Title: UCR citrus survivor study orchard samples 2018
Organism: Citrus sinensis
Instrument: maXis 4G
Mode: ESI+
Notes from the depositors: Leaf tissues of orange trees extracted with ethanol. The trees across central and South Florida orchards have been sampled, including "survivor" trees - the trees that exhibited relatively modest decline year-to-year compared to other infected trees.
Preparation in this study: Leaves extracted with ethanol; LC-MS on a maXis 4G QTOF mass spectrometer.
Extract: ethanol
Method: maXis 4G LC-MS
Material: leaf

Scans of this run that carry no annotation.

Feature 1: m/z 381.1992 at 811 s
above 20% of base peak | 257.0796 313.1435 379.1791
5-20% | 97.0267 121.1029 122.0344 123.0377 131.0514 133.0665 135.1187 137.0552 161.0939 167.0783 177.0896 179.0675 181.0820 183.0790 191.9078 195.0957 197.0897 203.0340 207.0642 209.0757 215.0382 220.9523 224.0926 245.2133 253.1033 285.1508 295.1535 299.0362 320.1527 321.1652 325.1579 335.2184 379.2147

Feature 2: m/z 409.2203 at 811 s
above 20% of base peak | 177.0907 223.0930 237.1153 407.1736 407.2018 407.2448 409.2260
5-20% | 90.9777 123.0403 133.9757 149.0560 153.0520 160.9523 165.0557 179.0994 180.9806 181.0800 188.0197 223.0390 235.1315 236.0018 249.1219 251.0659 251.1294 252.1229 307.1118 307.1731 309.1335 333.1635 335.1827 337.1544 349.1942 351.1781 352.1905 379.2162 392.1651

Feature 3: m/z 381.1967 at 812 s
above 20% of base peak | 313.1436
5-20% | 80.0247 123.0432 137.0541 139.0826 195.0982 203.0309 209.0793 215.0652 217.0510 229.0507 239.0738 251.1270 253.1025 271.0976 277.1433 314.1455 319.2017 321.1739 379.1678 379.2068 379.2764
below 5% | 104.9937 115.0402 153.0260 166.8601 181.0449 224.1124 237.1107 243.0968 255.1151 257.0927 272.1026 295.1494 364.1858 379.2480

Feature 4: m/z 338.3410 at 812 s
above 20% of base peak | 83.0813 95.0854 135.1146 195.0958 205.0850 277.1740 303.3050 310.0724 321.3180 338.3387
5-20% | 80.0612 102.0977 111.1176 114.1314 128.0791 136.1192 137.0537 140.8262 149.1372 153.0617 163.1481 179.1039 181.0858 203.1156 209.0712 232.1374 239.0600 265.1048 266.1095 267.1233 270.2045 278.1832 282.0710 282.2753 298.2765 322.3147

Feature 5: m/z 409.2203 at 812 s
above 20% of base peak | 293.1336 407.2098 409.2204
5-20% | 119.9574 123.0436 135.0036 153.0501 166.0596 177.0894 185.0536 193.0900 195.0968 207.1398 222.9751 223.0896 237.1100 241.0417 247.1371 251.1239 273.1445 277.1010 279.1434 281.0961 291.1532 309.9784 311.1051 319.1877 319.2328 333.1692 335.1920 361.3328 363.1684 371.1602 390.3253 407.2819 407.3046

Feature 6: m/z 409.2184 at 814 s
above 20% of base peak | 123.0399 407.1707 407.2056 407.2396 409.2170
5-20% | 93.0669 125.0177 139.0453 145.0136 149.1300 153.0574 157.0829 161.1112 177.0932 178.0948 179.1072 207.1011 220.0902 231.0684 233.0768 233.1448 235.0960 237.1003 252.0919 261.1428 280.1306 286.0154 288.0160 291.1602 294.1339 319.1602 326.1994 332.2118 349.1547 349.2021 349.2244

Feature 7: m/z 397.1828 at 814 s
above 20% of base peak | 123.0415 137.0627 147.0768 151.0562 153.0586 153.0922 165.0568 165.0911 181.0499 184.0825 191.0957 195.1336 201.1539 209.0820 209.1180 225.1718 237.1152 239.1250 296.1620 327.1305 327.1539 332.1707 335.1625 335.2036 339.1389 361.1060 381.0869 395.1681 395.2051 395.2715 395.3451
5-20% | 267.0774 279.1195 281.0942 309.1297 377.1361

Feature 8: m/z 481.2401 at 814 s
above 20% of base peak | 123.0429 138.0616 165.0561 179.0652 195.0999 220.1397 235.0798 250.1225 251.0658 267.1216 269.0747 269.1063 293.1413 307.1536 347.2385 353.1871 479.2300 479.2661 481.2425
5-20% | 109.0666 151.0769 167.1777 181.0834 189.0506 203.0621 223.0978 231.1373 252.0747 253.1472 267.0462 281.0821 289.1515 323.1782 351.0641 390.2618 478.2328

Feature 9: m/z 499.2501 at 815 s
above 20% of base peak | 123.0412 197.0798 209.0824 251.1250 253.1104 259.0966 311.1512 497.2366 499.2519
5-20% | 80.0234 112.9747 114.9553 116.9640 137.0652 164.0796 165.0565 179.1014 207.0948 235.1328 237.1002 238.1187 239.1218 241.2124 246.0754 258.2361 271.1156 295.1535 297.1692 301.0760 325.1246 329.1633 336.1871 354.1935 421.2071 437.2004 473.9673

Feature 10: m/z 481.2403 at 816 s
above 20% of base peak | 95.0852 123.0406 125.0226 137.0573 139.0347 153.0947 163.0733 163.1309 165.0472 181.0820 193.0836 197.0046 209.0742 237.1127 239.0888 239.2347 251.0712 251.1281 253.1132 265.1077 270.1486 277.1371 279.1568 321.1705 327.3809 337.1632 363.1989 365.2061 393.2223 421.2134 421.4457 441.1034 442.2509 479.2157 479.2643 479.3344

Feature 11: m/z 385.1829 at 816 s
above 20% of base peak | 121.0643 123.0412 137.0565 140.1050 181.0813 183.0658 193.0882 203.0555 209.0814 237.1103 255.1188 311.1463 359.0775 383.1069 383.1670 383.2051 385.1806
5-20% | 80.0238 103.0409 115.9640 122.0668 125.0525 135.1140 138.0587 139.0625 143.9632 155.0977 239.0870 243.1688 253.0946 309.1292 325.1653 343.2301 344.0753 356.0809 365.0620

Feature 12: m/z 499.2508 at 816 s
above 20% of base peak | 123.0416 165.0531 195.0964 197.0781 235.1336 237.1070 251.1316 497.2400 497.2731 499.2462
5-20% | 101.0622 111.1170 177.0890 207.1086 208.0658 209.0727 223.0534 223.0934 244.0624 275.1977 279.1227 279.1595 295.1538 309.1641 313.1231 329.1515 353.1329 359.2188 367.1653 369.1687 409.1967 437.1898 456.2351 469.1308 496.2359 497.3637

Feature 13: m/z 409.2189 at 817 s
above 20% of base peak | 193.0852 279.1573 407.2090 407.2499 407.2823 409.2212
5-20% | 80.9494 109.1019 111.0464 121.0615 123.0428 124.0426 137.1370 138.0992 155.0352 169.0432 209.0735 219.1014 219.1329 223.0983 227.0548 237.0710 237.1133 252.1687 261.8878 263.1302 263.1563 279.1153 291.1559 293.1033 303.2230 317.1834 323.1516 343.9850 351.1746 406.3290

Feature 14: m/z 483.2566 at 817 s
above 20% of base peak | 137.0566 140.0407 177.0864 179.0666 181.0807 193.0841 209.0744 237.1054 267.1245 307.1476 309.1651 393.2261 481.2367 481.2655 483.2585
5-20% | 80.0231 101.0942 123.0406 151.0759 151.1501 166.1200 190.0066 195.0974 198.0452 223.0571 223.0981 229.0511 251.0880 252.1167 295.1820 329.1206 335.1808 341.2415 363.1822 370.2029 479.3856

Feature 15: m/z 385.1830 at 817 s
above 20% of base peak | 123.0401 137.0576 197.0779 237.1114 255.1157 383.2086 385.1855
5-20% | 81.0683 124.0427 125.0180 132.9844 139.0697 153.0849 154.0873 169.0446 170.9989 177.0919 181.0838 183.0644 213.0550 221.1194 223.0938 232.1679 255.0914 257.0840 269.0962 269.1324 281.0461 285.1055 327.1619 331.0841 339.7902 343.1366 383.1358 383.1680 383.3167

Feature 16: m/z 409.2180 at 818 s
above 20% of base peak | 123.0407 237.1107 407.2080 409.2181
5-20% | 80.9456 107.0493 109.1032 113.0588 121.0627 138.0613 139.0339 148.0465 153.0499 179.0656 195.0257 197.0762 208.1033 221.1217 221.1862 238.1575 239.0822 267.1250 279.0549 279.1178 280.1571 287.1013 293.1371 316.1082 325.1560 343.1625 343.9524 347.0068 349.1942 351.1890 383.9303 407.2824

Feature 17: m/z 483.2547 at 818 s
above 20% of base peak | 83.0076 123.0375 175.1141 195.0977 215.0227 237.1080 251.0622 253.1419 311.1453 325.1650 333.2005 481.2413
5-20% | 113.0620 124.8748 149.0589 158.0330 163.0783 169.0306 169.0499 177.0850 179.1073 204.8046 207.0595 209.1110 223.1001 237.0747 263.1392 335.1844 362.1952 379.2671 391.3119 393.2013 405.2434 423.2220 445.0045 480.2648

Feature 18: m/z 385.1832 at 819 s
above 20% of base peak | 80.0228 121.0618 123.0432 137.0531 139.0706 181.0826 211.0933 237.1065 255.1173 257.0928 383.1640 383.1918 383.2266 383.2950 385.1854
5-20% | 83.0093 124.0462 131.0040 164.0830 181.0453 195.0615 195.1087 196.0735 203.0182 203.1053 211.0589 233.1088 246.0835 251.1414 256.1148 311.1241 323.1804 324.1749 338.3287 357.1600 383.1161

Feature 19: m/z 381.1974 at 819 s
above 20% of base peak | 209.0778 257.0773 313.1418 379.1751 379.2038
5-20% | 123.0421 124.0818 151.0672 169.0498 169.0669 171.0127 175.0322 177.0834 179.0994 184.0853 189.1654 197.0823 198.0491 205.0803 212.0815 215.0439 231.0610 251.0775 253.0650 253.1396 260.1717 271.0930 282.0916 306.1454 314.1496 323.1330 335.1595 335.9603 345.1724 361.1664 365.3119

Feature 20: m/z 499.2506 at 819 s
above 20% of base peak | 209.0759 237.1108 267.1260 293.1434 349.1673 425.2200 497.2378 497.2739 499.2529
5-20% | 95.0805 115.0749 116.0683 131.0451 177.0929 180.1059 183.0629 188.0390 191.1107 195.0601 227.1175 251.1261 266.1058 271.1126 271.1554 277.0605 281.1320 285.8191 313.1310 337.1222 352.9611 363.1623 381.1792 452.2046 454.7899 491.8112 496.3297

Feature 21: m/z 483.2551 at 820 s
above 20% of base peak | 90.0604 123.0424 137.0588 191.0024 223.0587 224.0940 233.1143 237.1115 250.1083 263.1639 291.1628 295.1561 393.2549 413.1274 481.2001 481.2477 483.2520
5-20% | 95.0862 149.1292 199.0034 206.1302 209.0693 219.1037 229.0823 235.1292 278.9076 296.1524 351.1883 379.1777 398.9820 403.0630 425.2161 451.8276 462.0195 481.3282 481.3551

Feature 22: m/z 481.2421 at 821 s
above 20% of base peak | 123.0381 137.0605 251.1379 252.0737 295.1494 353.1920 479.2291 479.2674 481.2386
5-20% | 97.0645 109.1016 178.1323 179.1088 197.1156 210.0868 227.0458 237.1039 251.0736 252.1100 252.1390 267.1184 293.1437 309.1732 311.0681 349.1685 350.1602 350.2771 351.1768 367.2051 391.2479 409.1790 425.2532 478.2503 478.3293 479.1623 479.3699

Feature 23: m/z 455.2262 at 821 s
above 20% of base peak | 123.0406 137.0576 187.0372 197.0799 209.0746 219.1420 237.1040 253.1049 267.1215 325.1648 453.1622 453.2039 453.2390 455.2281
5-20% | 101.0552 153.0515 156.9905 164.0433 180.0676 193.0776 195.0955 211.0945 222.0771 227.0817 229.0862 235.1374 239.1225 276.7762 315.0820 327.2189 335.1899 372.1728 373.2429 394.1933 436.4134 453.2986

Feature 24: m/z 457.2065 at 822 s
above 20% of base peak | 123.0398 137.0569 207.1010 211.0905 267.1247 269.1380 295.1478 327.1413 455.1811 455.2273
5-20% | 95.0444 124.0493 151.0719 175.0141 181.0855 183.0685 193.0886 197.0827 203.1099 221.0818 226.0779 253.1008 254.1068 283.1131 287.1106 293.1330 295.1202 299.1667 353.1341 373.0592 397.1757 410.2174 418.9969 419.0804 446.8003 455.2784

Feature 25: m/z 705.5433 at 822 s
above 20% of base peak | 123.0388 197.1120 703.3602 703.5189 705.5394
5-20% | 124.0437 135.0421 137.0503 138.0291 149.0001 166.0628 195.1002 213.0767 215.0875 234.1258 263.1943 277.1136 279.1243 283.1246 318.1434 323.1476 327.1393 329.2417 330.3268 360.0454 367.1715 396.2010 429.0936 433.2650 479.3498 531.4821 577.4955 587.3887 684.5403 702.1152 702.5953

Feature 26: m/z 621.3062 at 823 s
above 20% of base peak | 461.2248 562.2943 618.5195 619.2854 619.3469 619.4503 621.3024
5-20% | 101.0685 138.0898 191.1051 193.0867 195.0698 209.0760 211.0799 223.1078 227.1235 235.0909 254.8059 258.0541 264.1964 289.2192 291.1980 323.1504 325.1726 357.1454 367.1730 371.1862 381.1806 413.9501 474.2326 478.2314 561.2595 563.2853 616.3596 618.4141 619.1038

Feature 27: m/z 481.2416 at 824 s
above 20% of base peak | 123.0414 177.0914 181.0843 237.1089 251.0703 269.0720 293.1723 307.1496 351.1789 353.1913 411.2347 478.3326 479.2202 479.2564 481.2463
5-20% | 117.9628 120.9668 135.0381 156.0718 164.0827 200.9496 207.1011 213.0956 219.1367 237.2307 251.0367 252.0656 277.1786 293.1356 349.2023 350.2014 383.1775 405.1950 410.2246 421.1918 477.9001

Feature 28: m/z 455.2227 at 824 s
above 20% of base peak | 187.0355 453.2132 455.2229
5-20% | 117.0718 123.0750 137.0611 155.0706 155.1048 159.0786 161.0530 179.1069 181.0790 193.0457 197.0737 200.1984 208.1077 209.0816 211.1108 224.0588 238.0788 264.1860 295.1475 296.1195 321.1701 326.1191 327.1387 337.1209 338.2006 351.1768 357.1567 363.7883 365.2028 390.0840 412.1183 414.9820 453.2852

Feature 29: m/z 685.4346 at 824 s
above 20% of base peak | 123.0422 682.3253 683.4400 685.4352
5-20% | 93.0358 138.0095 166.0728 179.0686 196.1133 205.0478 208.8902 251.0865 265.1010 275.1319 281.1443 284.8071 323.1613 329.1547 330.1660 335.1846 361.0078 369.3058 371.1942 393.2362 394.2259 462.3397 472.2620 552.1905 603.4286 649.5150 683.3901 683.5176 683.5954

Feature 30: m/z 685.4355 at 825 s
above 20% of base peak | 103.0109 123.0422 181.0865 331.2586 429.1935 438.2862 440.2116 445.3241 461.2704 683.3546 685.4288
5-20% | 123.0791 123.1180 149.0591 179.0996 196.1180 197.0618 197.0842 222.1226 303.1171 325.1736 342.1666 385.1780 463.3553 509.2402 563.4671 583.5703 583.9625 618.4894 619.4974 627.5025 628.3353 666.9673 681.5450 683.5060

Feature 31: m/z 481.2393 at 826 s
above 20% of base peak | 99.0458 117.0325 123.0367 137.0623 139.0764 181.0857 183.0638 191.1130 199.1049 207.1026 221.1170 227.0504 237.1133 251.0647 283.1273 284.0790 295.1625 296.1533 307.1536 311.1862 350.7981 351.1800 355.0793 365.1581 367.1330 405.1961 406.3074 441.2950 460.8988 478.3869 479.2303 479.2721 479.3305 481.2402
5-20% | 293.2540 308.1934

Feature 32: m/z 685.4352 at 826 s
above 20% of base peak | 299.1091 683.3133 683.6341 685.4348
5-20% | 81.0670 121.0311 126.0975 139.0728 179.0618 195.0636 197.0808 205.9236 216.7880 277.1432 287.1529 297.0869 307.1463 309.1210 311.1511 325.1404 329.7529 343.1844 360.8818 382.1580 383.1677 399.1873 407.3635 423.3171 465.2408 481.2816 557.3239 559.4718 682.4305 683.3890 683.4965 683.5397

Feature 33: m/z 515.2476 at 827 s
above 20% of base peak | 123.0401 123.1153 125.0229 136.0671 137.0602 137.1361 139.0588 139.0763 148.0128 157.9911 177.0887 179.1044 187.9976 193.0838 195.0954 197.0786 205.0820 211.0957 227.0934 237.1483 238.1171 239.1115 240.1137 253.1437 256.2589 259.0989 325.1639 383.1979 493.9137 511.3571 512.4938 513.2213 513.2631 513.4023 513.5075 515.2526

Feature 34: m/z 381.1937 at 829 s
above 20% of base peak | 137.0587 257.0886 271.0977 313.1429 379.1726 381.1918
5-20% | 83.0854 121.0610 123.0406 179.1063 193.0834 197.0766 208.1569 209.0796 209.1155 221.1153 223.0976 235.0907 237.1122 243.0633 245.0789 251.0886 255.1171 258.0865 263.1955 265.1903 285.1101 305.1355 314.1447 315.1506 319.1475 323.1452 378.2676 379.0986 379.2061 379.2657

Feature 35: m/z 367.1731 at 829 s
above 20% of base peak | 163.0658 165.0509 179.1014 293.1291 365.1264 365.1652 365.1915 367.1711
5-20% | 91.0775 107.9695 121.0599 123.0425 138.0676 162.0129 165.0879 166.1242 177.0845 181.0847 187.9979 193.0913 195.1015 211.0952 223.0945 223.9785 237.1131 239.0898 251.1585 254.1479 269.1306 279.1620 281.1149 291.2302 294.1374 307.1342 337.1711 365.2607

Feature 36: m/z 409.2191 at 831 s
above 20% of base peak | 407.1890 407.2224 409.2229
5-20% | 115.0757 121.0659 135.1169 137.0538 162.0502 181.0856 183.0742 187.0899 191.0624 193.0849 193.1220 201.1255 209.0888 219.1358 222.1109 223.0896 227.0706 235.1340 249.1099 251.1255 253.0956 275.1302 279.1566 281.1015 290.1497 305.2123 336.1933 349.1544 349.1971 361.2216 387.9702 389.2345 407.1416

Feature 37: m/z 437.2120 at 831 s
above 20% of base peak | 123.0411 125.0215 181.0798 237.1044 283.1156 435.1994 435.2275 435.2723 437.2148
5-20% | 116.0697 132.9822 164.9521 169.1231 177.0879 219.0983 220.9879 223.0935 227.0961 239.0850 289.2131 303.2300 307.1476 333.1729 335.1418 337.1785 338.1768 348.2554 351.2178 363.1874 367.1646 367.2056 375.3076 393.2408 417.3173 434.3270 435.1141

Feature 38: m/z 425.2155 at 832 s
above 20% of base peak | 123.0408 207.0963 295.1529 363.1860 423.2226 423.2634 425.2141
5-20% | 99.0416 117.9568 121.0656 137.0670 140.0751 165.0503 169.0504 174.9862 181.0826 203.1014 209.0774 223.0990 237.1121 255.1219 265.1751 271.1377 291.1478 293.1291 296.1319 306.1393 309.1674 313.0851 331.1126 335.1455 349.1624 363.2202 400.2827 405.7854 422.2075

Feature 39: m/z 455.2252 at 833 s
above 20% of base peak | 123.0392 137.0630 187.0357 195.0977 197.0773 453.2090 453.3359
5-20% | 83.0868 90.9730 121.0121 139.0299 163.0726 165.9245 179.0635 183.0654 190.0909 209.0845 216.9177 223.0861 223.1241 226.1085 226.9558 237.1300 251.1355 255.1222 263.1200 265.1841 271.3217 280.0999 316.9823 323.1385 325.1222 363.1407 384.2138 389.9810 453.1641

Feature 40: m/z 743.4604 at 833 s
above 20% of base peak | 124.1242 135.0801 147.1129 149.0006 161.1327 179.1157 199.0511 218.1222 237.1070 369.1850 388.1774 617.4448 740.6660 741.4214 741.5011 743.4714
5-20% | 137.0617 149.1300 150.0008 219.1058 236.1286 251.1407 253.1051 261.2202 273.1053 318.0490 365.1855 397.1767 409.2021 417.1931 443.2788 444.2588 479.2295 553.1153 622.4986 721.8215
